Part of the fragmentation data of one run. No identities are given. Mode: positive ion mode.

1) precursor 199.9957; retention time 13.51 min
90.977 40
98.934 34
107.001 53
113.962 21
114.028 30
114.092 26
116.933 100
116.978 24
120.950 86
121.134 29
122.950 29
134.958 30
136.951 34
138.959 80
140.960 56
152.949 40
156.971 76
158.972 50
158.989 35
159.967 26
164.007 37
167.793 15
168.959 30
174.985 93
176.978 30
178.919 27
183.937 39
185.108 23

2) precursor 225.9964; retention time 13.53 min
100.954 33
101.948 26
104.965 27
105.069 34
114.953 28
116.972 30
120.957 22
122.975 32
123.079 21
126.968 28
128.941 26
130.007 29
136.951 27
137.969 25
138.962 46
141.960 25
148.947 25
148.964 19
156.975 100
166.959 42
171.032 21
172.990 23
174.985 25
175.910 19
177.917 33
184.973 26
201.788 27
202.975 29

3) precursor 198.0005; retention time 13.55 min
47.969 32
106.991 29
113.963 26
116.974 32
117.937 30
120.951 93
122.952 56
123.955 36
127.130 27
128.948 29
133.075 42
133.101 34
138.954 100
140.959 63
140.994 23
141.945 25
143.019 24
146.966 32
154.947 26
156.973 98
157.968 44
158.973 35
165.000 32
174.976 66
176.979 49
177.917 26
182.900 29
186.998 23

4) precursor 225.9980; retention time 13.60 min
97.969 46
100.932 36
104.959 42
105.007 43
112.958 44
113.962 51
116.971 54
118.943 34
119.086 39
120.950 100
122.100 42
122.970 53
124.949 41
125.961 39
126.973 44
127.033 37
132.954 41
136.949 48
138.964 46
141.053 45
156.973 93
156.993 40
157.969 34
173.202 55
184.970 57
185.076 53
187.044 41
194.918 37

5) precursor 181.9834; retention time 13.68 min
90.085 18
98.962 46
100.929 51
101.950 100
104.957 46
105.071 23
113.965 37
115.966 43
116.928 52
116.970 32
120.955 44
122.946 52
123.083 48
123.919 13
126.965 42
133.975 49
134.937 47
135.952 13
140.057 16
142.991 53
148.964 52
154.987 58
173.994 46
175.025 39

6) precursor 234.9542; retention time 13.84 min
115.969 35
116.009 4
124.010 19
129.999 37
136.923 100
150.962 25
154.933 35
160.973 35
161.960 28
162.916 25
163.117 37
167.907 36
170.978 40
177.949 23
179.111 40
183.912 15
184.970 30
188.025 26
192.962 29
199.137 40
199.938 23
208.954 33
210.946 29
213.018 31
213.079 37
213.957 40
215.042 36
234.951 35

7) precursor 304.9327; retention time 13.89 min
98.071 33
123.961 39
150.183 35
151.126 54
164.921 36
166.924 30
167.920 36
181.972 30
184.946 32
192.147 39
196.076 41
213.163 37
227.883 43
229.919 33
233.871 40
235.169 35
245.898 100
247.123 32
247.891 30
248.913 45
261.909 49
262.902 37
263.911 28
274.068 34
279.894 43
282.906 42
288.700 28
303.134 36

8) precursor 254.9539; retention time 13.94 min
124.987 40
133.057 37
133.919 48
138.966 29
149.910 37
165.898 51
166.970 36
167.912 30
177.134 34
178.919 29
178.943 43
180.921 46
183.913 67
185.927 35
186.932 35
193.908 48
198.118 33
198.930 35
203.943 36
216.943 31
218.932 36
228.903 42
234.950 100
236.951 48
237.176 33
248.954 41
252.939 32
252.971 35

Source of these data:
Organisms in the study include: Acropora, Porites
MS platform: maXis
Study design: Coral holobionts on remote reef islands were sampled along transects across the interface with competing algae or other corals. Samples A to E run from coral, through the interaction zone, into the competitor. The study tests how self versus non-self interactions change the coral metabolome.
Transect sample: C
Extract: 70% methanol
Method: maXis qTOF positive mode
Setting: Malden island
Material: coral or algae tissue disc
Study: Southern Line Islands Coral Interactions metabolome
